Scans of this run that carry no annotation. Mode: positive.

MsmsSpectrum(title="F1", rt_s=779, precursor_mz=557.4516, MZ=np.array([557.452, 481.287, 373.088, 352.098, 321.060, 295.896, 284.270, 275.170, 259.175, 255.230, 243.130, 216.922, 177.109, 162.056, 158.964, 151.050, 133.102, 113.061, 109.098, 106.949]), intensity=np.array([363, 60, 56, 47, 65, 112, 79, 102, 80, 999, 46, 137, 50, 45, 51, 52, 58, 107, 58, 67]))

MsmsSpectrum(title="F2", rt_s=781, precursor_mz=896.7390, MZ=np.array([896.745, 894.733, 894.674, 893.713, 893.646, 839.641, 679.511, 660.464, 615.435, 443.303, 425.307, 424.324, 395.299, 335.331, 291.190, 288.207, 285.183, 284.268, 283.262, 279.156, 273.035, 232.121, 216.120, 201.162, 184.142, 161.131, 157.120, 107.964]), intensity=np.array([267, 144, 92, 72, 80, 119, 64, 71, 90, 80, 63, 64, 77, 68, 75, 63, 61, 150, 999, 64, 64, 77, 72, 69, 64, 65, 64, 77]))

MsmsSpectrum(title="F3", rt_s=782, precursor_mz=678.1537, MZ=np.array([675.540, 675.498, 663.448, 621.412, 616.449, 607.382, 563.375, 525.359, 505.333, 447.294, 425.301, 398.270, 397.272, 390.249, 389.253, 365.180, 365.134, 349.259, 337.103, 331.209, 291.218, 233.172, 197.114, 175.135, 157.118, 137.107, 120.087, 117.089]), intensity=np.array([150, 115, 165, 78, 79, 96, 160, 80, 114, 150, 82, 113, 86, 81, 140, 79, 999, 85, 381, 96, 97, 217, 114, 278, 212, 81, 77, 180]))

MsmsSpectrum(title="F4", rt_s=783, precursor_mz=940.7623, MZ=np.array([940.768, 938.778, 938.664, 937.686, 671.579, 614.466, 514.387, 512.397, 430.911, 401.231, 391.305, 368.298, 362.936, 328.284, 320.855, 311.287, 289.143, 284.265, 283.260, 227.135, 226.947, 186.126, 177.115, 153.086, 149.095, 133.088, 123.056, 113.128]), intensity=np.array([385, 80, 136, 162, 70, 63, 60, 60, 71, 60, 65, 80, 84, 61, 60, 63, 60, 306, 999, 60, 78, 79, 62, 60, 71, 124, 82, 124]))

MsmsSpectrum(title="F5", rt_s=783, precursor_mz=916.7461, MZ=np.array([916.739, 914.681, 914.038, 913.740, 913.662, 912.651, 850.627, 821.633, 783.701, 783.631, 781.604, 780.589, 612.473, 603.467, 525.331, 490.325, 489.320, 489.287, 365.138, 335.944, 311.281, 310.279, 309.278, 294.943, 273.267, 267.216, 203.152, 185.128]), intensity=np.array([107, 96, 35, 44, 77, 40, 35, 38, 52, 43, 62, 40, 49, 48, 40, 41, 38, 36, 39, 41, 66, 188, 999, 43, 42, 39, 35, 71]))

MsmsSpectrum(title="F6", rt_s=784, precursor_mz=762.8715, MZ=np.array([760.585, 737.501, 679.453, 621.415, 563.376, 525.352, 505.330, 496.336, 467.304, 447.291, 438.288, 409.266, 389.253, 349.261, 331.225, 302.208, 291.214, 247.835, 244.167, 233.173, 215.162, 186.122, 184.072, 175.131, 159.139, 157.121, 117.092, 115.077]), intensity=np.array([511, 491, 452, 474, 715, 294, 489, 253, 455, 704, 421, 249, 277, 269, 240, 340, 308, 249, 245, 999, 354, 347, 237, 580, 304, 620, 562, 271]))

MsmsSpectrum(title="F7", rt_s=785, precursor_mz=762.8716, MZ=np.array([760.594, 759.584, 738.520, 737.498, 679.454, 621.422, 564.377, 563.376, 525.860, 505.333, 496.331, 467.314, 447.294, 438.282, 410.263, 380.248, 331.206, 291.224, 273.185, 233.174, 215.146, 197.115, 186.124, 184.073, 175.132, 157.121, 117.092, 115.074]), intensity=np.array([329, 350, 225, 408, 376, 411, 245, 314, 217, 444, 315, 495, 642, 510, 236, 420, 257, 216, 396, 900, 362, 247, 279, 392, 863, 999, 778, 405]))

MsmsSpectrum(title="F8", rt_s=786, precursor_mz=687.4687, MZ=np.array([687.470, 685.534, 685.436, 680.464, 679.458, 622.425, 621.421, 563.375, 525.850, 525.349, 506.336, 505.338, 496.326, 467.307, 448.297, 447.292, 438.291, 409.267, 389.249, 380.242, 331.209, 291.217, 244.165, 233.174, 186.123, 175.134, 157.123, 117.091]), intensity=np.array([999, 223, 183, 218, 501, 196, 462, 393, 194, 202, 186, 460, 317, 311, 181, 529, 315, 331, 488, 323, 196, 192, 187, 423, 251, 392, 191, 236]))

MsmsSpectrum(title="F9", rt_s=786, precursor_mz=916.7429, MZ=np.array([916.743, 914.726, 913.688, 848.667, 781.612, 635.464, 603.957, 600.510, 592.407, 575.506, 502.394, 487.338, 441.359, 420.881, 395.372, 361.254, 311.284, 310.276, 309.279, 302.273, 234.123, 226.951, 225.103, 213.172, 211.137, 203.086, 153.131, 149.083]), intensity=np.array([402, 100, 152, 64, 69, 63, 66, 89, 70, 94, 71, 77, 101, 122, 71, 67, 93, 114, 999, 72, 70, 172, 75, 97, 88, 67, 66, 69]))

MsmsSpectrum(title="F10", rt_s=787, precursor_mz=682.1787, MZ=np.array([680.462, 679.523, 679.459, 621.415, 563.378, 505.333, 496.829, 496.333, 487.322, 467.308, 448.297, 447.289, 438.285, 409.265, 389.248, 365.134, 349.255, 337.104, 291.219, 273.185, 255.155, 233.175, 215.144, 186.124, 175.133, 157.121, 117.090, 115.075]), intensity=np.array([329, 199, 830, 448, 661, 896, 279, 231, 228, 288, 207, 732, 265, 237, 499, 612, 331, 391, 362, 287, 199, 999, 564, 371, 862, 595, 565, 519]))

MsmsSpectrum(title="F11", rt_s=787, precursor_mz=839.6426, MZ=np.array([839.640, 837.689, 837.619, 836.639, 782.872, 779.564, 662.611, 498.898, 496.826, 430.914, 371.218, 362.922, 359.232, 329.202, 325.197, 311.291, 309.283, 278.255, 269.248, 261.231, 254.139, 226.945, 216.922, 205.151, 184.077, 153.091, 133.087, 104.109]), intensity=np.array([999, 286, 224, 149, 142, 122, 151, 161, 183, 198, 144, 362, 129, 148, 145, 616, 126, 115, 259, 144, 152, 287, 207, 120, 185, 116, 136, 117]))

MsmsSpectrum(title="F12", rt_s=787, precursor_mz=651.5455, MZ=np.array([651.552, 649.537, 648.513, 648.444, 541.425, 538.297, 441.222, 379.915, 369.240, 338.103, 337.102, 313.885, 311.294, 296.290, 265.272, 256.235, 255.232, 250.870, 243.943, 226.948, 203.111, 185.890, 173.131, 158.965, 151.135, 141.128, 123.115, 97.107]), intensity=np.array([404, 67, 45, 59, 46, 56, 43, 61, 62, 407, 999, 41, 48, 48, 65, 90, 222, 47, 64, 65, 44, 54, 53, 47, 51, 42, 50, 57]))

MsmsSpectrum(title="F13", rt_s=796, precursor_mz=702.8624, MZ=np.array([669.079, 651.357, 635.852, 630.833, 567.145, 564.137, 464.820, 430.913, 403.226, 400.183, 397.214, 396.806, 394.159, 370.884, 365.133, 362.927, 333.195, 329.190, 327.954, 294.935, 293.158, 226.950, 204.058, 184.081, 158.962, 156.100, 146.091, 133.082]), intensity=np.array([51, 48, 84, 68, 51, 71, 46, 159, 56, 69, 59, 56, 64, 51, 68, 333, 47, 58, 48, 95, 80, 999, 82, 62, 134, 48, 101, 51]))

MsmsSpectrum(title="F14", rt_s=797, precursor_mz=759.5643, MZ=np.array([757.558, 756.540, 727.994, 624.343, 531.890, 474.832, 445.243, 433.066, 420.890, 420.814, 385.287, 362.928, 354.906, 328.756, 313.207, 306.898, 273.210, 195.066, 184.072, 178.115, 175.133, 159.140, 158.072, 157.124, 140.064, 131.096, 117.090, 115.074]), intensity=np.array([37, 58, 29, 31, 35, 35, 35, 29, 37, 30, 29, 51, 40, 37, 30, 30, 35, 29, 999, 34, 93, 32, 48, 41, 38, 28, 53, 47]))

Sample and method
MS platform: maXis
Study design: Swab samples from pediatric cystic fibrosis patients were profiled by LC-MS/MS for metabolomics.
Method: maXis LC-MS/MS
Run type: blank
Data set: Pediatric CF samples
Keywords: Cystic fibrosis, pediatric
MassIVE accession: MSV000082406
